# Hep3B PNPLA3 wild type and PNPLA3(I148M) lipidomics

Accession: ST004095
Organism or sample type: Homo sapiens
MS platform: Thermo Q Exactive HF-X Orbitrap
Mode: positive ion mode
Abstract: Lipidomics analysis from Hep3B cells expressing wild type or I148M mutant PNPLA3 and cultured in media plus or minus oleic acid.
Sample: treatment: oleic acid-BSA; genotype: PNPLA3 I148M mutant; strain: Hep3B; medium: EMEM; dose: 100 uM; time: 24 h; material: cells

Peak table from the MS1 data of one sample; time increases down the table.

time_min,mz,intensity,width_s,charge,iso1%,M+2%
18.18,854.698,8.1e5,28,1,59,-
18.20,890.780,7.0e6,6,1,72,-
18.20,895.735,3.5e6,6,1,58,-
18.20,855.744,9.4e5,6,1,64,-
18.20,911.707,8.1e5,6,1,65,-
18.20,217.105,7.9e5,80,-,-,-
18.21,864.764,5.5e6,7,1,61,-
18.21,940.739,4.1e6,6,1,65,25
18.21,1388.959,3.1e6,10,1,89,37
18.21,869.720,2.7e6,7,1,55,-
18.21,918.796,1.3e6,6,-,-,-
18.21,945.694,1.0e6,6,1,73,-
18.21,573.487,8.5e5,20,1,37,-
18.21,1438.974,8.1e5,12,1,76,-
18.21,885.693,6.1e5,7,-,-,-
18.23,864.708,4.7e6,6,1,56,21
18.23,838.749,1.8e6,6,1,67,-
18.23,843.704,1.1e6,7,1,51,-
18.23,1277.354,9.3e5,5,1,99,66
18.23,1276.353,7.0e5,5,-,-,-
18.24,869.664,1.2e6,5,1,60,-
18.24,793.632,7.3e5,8,1,53,-
18.26,788.676,2.7e6,10,1,64,-
18.28,945.751,1.0e6,13,1,66,-
18.28,762.660,9.7e5,7,1,53,-
18.28,828.682,6.4e5,27,-,-,-
18.29,964.796,3.0e6,5,1,86,-
18.29,938.780,2.2e6,6,1,75,-
18.29,940.796,2.1e6,11,-,-,-
18.29,969.752,1.4e6,5,1,63,-
18.29,991.807,6.7e5,5,1,72,-
18.29,944.739,6.7e5,6,-,-,-
18.32,664.661,2.3e6,6,-,-,-
18.32,1464.990,2.0e6,10,1,90,-
18.32,646.650,1.6e6,6,1,47,26
18.32,888.764,1.5e6,7,-,-,-
18.32,1419.927,1.0e6,9,1,90,48
18.33,1397.948,1.2e6,11,1,105,55
18.35,727.620,4.1e6,6,1,49,-
18.35,687.630,2.8e6,24,1,39,-
18.35,696.650,2.6e6,5,1,50,11
18.35,423.383,2.5e6,6,1,28,-
18.35,712.644,2.4e6,7,1,68,20
18.35,313.273,6.4e5,6,-,-,-
18.37,652.660,1.6e6,5,1,41,-
18.37,339.289,1.6e6,6,1,26,-
18.38,759.591,7.6e5,7,-,-,-
18.40,866.779,4.9e6,6,1,59,20
18.40,890.723,3.7e6,6,1,66,-
18.40,940.739,3.2e6,4,1,77,-
18.40,934.805,2.3e6,8,1,68,28
18.40,871.735,2.3e6,6,1,42,-
18.40,575.503,1.8e6,9,1,45,-
18.40,743.617,1.6e6,10,1,58,18
18.40,549.487,1.3e6,7,1,36,-
18.40,945.694,9.4e5,4,1,50,-
18.40,493.425,8.3e5,8,1,36,-
18.40,895.678,7.0e5,7,1,61,-
18.40,887.707,6.4e5,4,1,58,-
18.41,1423.963,2.0e6,11,1,96,40
18.41,908.789,1.3e6,7,1,66,25
18.41,1445.942,1.2e6,9,1,104,61
18.41,883.775,1.1e6,4,1,55,-
18.41,687.571,9.9e5,7,1,48,-
18.41,898.761,8.9e5,5,-,-,-
18.41,662.681,7.7e5,4,1,56,-
18.43,916.738,3.5e6,7,1,69,25
18.43,769.631,3.1e6,17,1,55,14
18.43,766.682,2.4e6,17,-,-,-
18.43,1084.851,9.8e5,8,1,94,30
18.43,921.694,7.1e5,7,1,60,-
18.44,369.351,2.3e6,9,1,34,-
18.44,1491.005,1.7e6,13,1,97,-
18.46,971.710,2.0e6,5,1,72,23
18.46,993.768,1.2e6,9,1,82,35
18.46,987.683,7.9e5,5,1,77,-
18.47,1058.835,4.1e6,6,1,61,26
18.47,844.678,7.3e5,7,-,-,-
18.49,898.722,2.0e6,17,1,65,29
18.49,964.795,1.6e6,5,-,-,-
18.49,1402.975,1.5e6,7,1,95,45
18.49,605.550,1.4e6,6,1,33,-
18.49,1032.820,7.7e5,9,1,57,-
18.49,599.503,7.4e5,13,1,44,-
18.50,814.691,7.6e6,7,-,-,-
18.50,819.646,1.3e6,7,-,-,-
18.50,903.661,1.2e6,6,1,70,30
18.50,865.709,1.2e6,10,-,-,-
18.50,696.650,1.2e6,5,1,63,-
18.50,776.748,9.0e5,5,1,45,-
18.50,909.743,7.9e5,5,1,72,-
18.52,887.689,1.3e6,6,1,75,-
18.52,878.725,1.0e6,9,1,64,-
18.52,1471.954,8.7e5,9,1,97,-
18.53,940.796,4.5e6,5,1,77,-
18.53,804.682,2.3e6,22,1,52,17
18.53,914.780,2.3e6,8,1,58,-
18.53,880.716,2.0e6,21,-,-,-
18.53,1449.979,1.5e6,7,1,77,48
18.53,992.770,1.0e6,5,-,-,-
